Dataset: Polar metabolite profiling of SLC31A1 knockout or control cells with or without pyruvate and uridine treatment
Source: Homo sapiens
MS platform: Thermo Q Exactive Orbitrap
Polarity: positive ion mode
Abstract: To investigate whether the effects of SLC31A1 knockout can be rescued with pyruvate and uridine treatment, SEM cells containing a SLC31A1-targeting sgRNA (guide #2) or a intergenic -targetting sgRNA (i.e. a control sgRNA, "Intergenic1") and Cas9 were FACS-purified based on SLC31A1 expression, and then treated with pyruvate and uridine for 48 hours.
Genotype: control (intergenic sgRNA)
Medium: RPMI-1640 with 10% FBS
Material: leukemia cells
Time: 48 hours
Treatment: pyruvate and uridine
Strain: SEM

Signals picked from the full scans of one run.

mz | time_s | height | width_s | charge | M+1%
74.096 | 1079 | 1.1e6 | 13 | - | -
742.752 | 1079 | 9.2e5 | 23 | - | -
826.735 | 1079 | 9.0e5 | 21 | - | -
234.930 | 1079 | 8.0e5 | 28 | - | -
937.773 | 1079 | 7.7e5 | 15 | - | -
581.835 | 1079 | 5.1e5 | 15 | - | -
643.834 | 1079 | 5.0e5 | 21 | - | -
729.788 | 1079 | 4.0e5 | 18 | - | -
129.957 | 1080 | 4.0e6 | 15 | - | -
236.922 | 1080 | 1.5e6 | 28 | - | -
354.894 | 1080 | 1.3e6 | 26 | - | -
727.815 | 1080 | 6.5e5 | 21 | - | -
802.777 | 1080 | 4.8e5 | 16 | - | -
128.945 | 1080 | 4.5e5 | 25 | - | -
209.972 | 1080 | 4.5e5 | 29 | - | -
84.963 | 1080 | 4.4e5 | 22 | - | -
104.008 | 1080 | 4.4e5 | 32 | - | -
612.832 | 1080 | 4.1e5 | 18 | - | -
128.957 | 1082 | 2.2e6 | 26 | - | -
959.750 | 1082 | 5.4e5 | 19 | - | -
274.935 | 1085 | 1.3e6 | 31 | - | -
128.991 | 1086 | 8.4e5 | 9 | - | -
146.165 | 1089 | 9.6e5 | 132 | 1 | 10
568.782 | 1093 | 4.7e5 | 15 | - | -
502.812 | 1095 | 5.9e5 | 13 | - | -
356.855 | 1096 | 3.2e6 | 15 | 1 | 4
334.873 | 1096 | 1.1e6 | 16 | 1 | 3
418.855 | 1096 | 6.5e5 | 15 | - | -
396.872 | 1096 | 4.2e5 | 15 | - | -
250.891 | 1098 | 9.4e6 | 18 | 1 | 3
290.884 | 1098 | 6.8e6 | 16 | 1 | 3
396.846 | 1098 | 2.2e6 | 15 | 1 | 4
462.819 | 1098 | 1.1e6 | 16 | 1 | 6
224.912 | 1098 | 8.9e5 | 17 | - | -
312.891 | 1098 | 6.9e5 | 20 | - | -
440.837 | 1098 | 5.9e5 | 15 | - | -
268.902 | 1098 | 5.3e5 | 18 | - | -
480.856 | 1098 | 4.9e5 | 13 | - | -
184.920 | 1099 | 4.2e6 | 24 | 1 | 1
144.927 | 1101 | 3.5e7 | 26 | 1 | 1
162.899 | 1101 | 1.9e6 | 8 | - | -
412.821 | 1101 | 8.5e5 | 21 | - | -
478.793 | 1101 | 5.1e5 | 21 | - | -
306.857 | 1102 | 2.5e6 | 21 | 1 | 2
372.828 | 1102 | 1.4e6 | 21 | 1 | 4
266.865 | 1104 | 3.9e6 | 21 | 1 | 3
74.096 | 1105 | 9.6e5 | 38 | - | -
350.846 | 1105 | 5.8e5 | 20 | - | -
428.794 | 1105 | 4.2e5 | 21 | - | -
160.901 | 1107 | 1.6e7 | 21 | 1 | 1
78.956 | 1107 | 3.1e6 | 27 | - | -
200.894 | 1107 | 2.1e6 | 21 | - | -
388.802 | 1107 | 5.8e5 | 21 | - | -
94.929 | 1108 | 1.5e6 | 20 | - | -
282.839 | 1108 | 1.4e6 | 18 | 1 | 3
216.868 | 1108 | 4.2e5 | 18 | - | -
176.875 | 1110 | 2.6e6 | 17 | 1 | 1
322.831 | 1110 | 9.1e5 | 20 | - | -
168.946 | 1127 | 1.3e6 | 9 | - | -
146.165 | 1135 | 9.7e5 | 75 | - | -
74.096 | 1141 | 9.4e5 | 67 | - | -
212.095 | 1197 | 5.0e5 | 107 | 1 | 8
